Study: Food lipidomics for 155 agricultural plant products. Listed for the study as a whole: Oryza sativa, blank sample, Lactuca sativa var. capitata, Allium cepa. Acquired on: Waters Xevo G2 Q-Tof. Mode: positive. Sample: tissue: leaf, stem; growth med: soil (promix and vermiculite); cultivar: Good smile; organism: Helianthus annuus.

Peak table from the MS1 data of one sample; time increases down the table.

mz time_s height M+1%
872.579 616 6.5e2 -
972.918 616 5.9e2 -
188.959 616 7.7e2 -
575.506 616 4.1e2 37
795.762 616 3.3e2 -
894.540 616 5.1e2 -
758.566 616 4.6e2 -
169.135 616 6.6e2 -
139.126 616 3.8e2 -
1002.917 616 3.4e2 -
935.865 617 9.0e2 -
756.533 617 4.5e2 -
719.464 617 5.4e2 -
710.472 617 3.5e2 -
962.917 617 6.7e2 -
691.497 617 5.3e2 -
151.123 617 3.8e2 -
1128.928 617 3.6e2 -
961.929 617 3.2e2 -
893.551 618 5.9e2 59
688.469 618 4.1e2 -
893.535 618 7.9e2 -
537.445 618 3.7e2 -
718.533 618 3.2e2 -
714.504 618 1.3e3 -
1081.938 618 4.8e2 36
873.568 618 4.2e2 -
688.500 618 6.4e2 -
972.884 618 4.2e2 -
1049.896 618 3.8e2 -
712.492 619 9.1e2 -
794.780 619 4.6e2 -
999.928 619 3.1e2 -
695.464 619 7.0e2 -
716.528 619 5.3e2 -
850.825 619 6.1e2 -
151.127 619 3.2e2 -
998.902 620 6.0e2 -
834.834 620 4.2e2 -
118.090 620 3.2e2 -
961.903 620 1.3e3 -
188.963 620 6.5e2 -
691.513 620 6.0e2 -
871.588 620 4.3e2 -
241.197 620 3.2e2 -
898.871 620 3.1e2 -
650.698 620 4.9e2 -
851.840 620 3.6e2 -
536.441 621 5.8e2 -
410.391 621 4.4e2 -
974.930 621 3.3e2 -
998.925 621 4.5e2 -
183.152 621 3.1e2 -
649.671 621 6.5e2 -
392.292 621 4.4e2 -
758.564 621 3.7e2 -
114.093 621 3.6e2 -
697.475 622 3.6e2 -
1001.909 622 4.5e2 -
171.150 622 4.1e2 -
149.931 622 8.2e2 -
170.134 622 8.1e2 -
689.506 622 4.8e2 -
872.572 622 3.8e2 -
149.025 622 1.1e3 -
139.122 622 3.7e2 -
151.124 622 3.5e2 -
716.534 622 3.1e2 -
1002.934 623 7.1e2 -
167.039 623 5.4e2 -
922.887 623 4.2e2 -
575.495 623 5.1e2 -
715.512 623 5.0e2 -
279.160 623 4.0e2 -
536.435 624 7.4e2 -
832.897 624 3.6e2 -
170.129 624 1.1e3 -
1002.949 624 4.1e2 -
688.487 624 8.0e2 -
716.522 624 4.2e2 -
913.847 625 4.0e2 -
666.704 625 5.9e2 -
279.096 625 3.3e2 -
149.022 625 7.1e2 -
928.885 625 4.2e2 -
697.460 625 3.8e2 -
167.031 625 3.3e2 -
927.865 625 5.8e2 -
780.554 625 4.3e2 -
719.469 625 4.2e2 -
988.928 625 3.9e2 -
871.575 626 1.1e3 -
715.516 626 5.8e2 -
575.502 626 4.1e2 -
1036.930 626 3.9e2 -
908.519 626 3.1e2 -
147.924 626 5.1e2 -
713.485 626 4.4e2 -
782.555 626 3.4e2 -
893.552 626 6.0e2 -
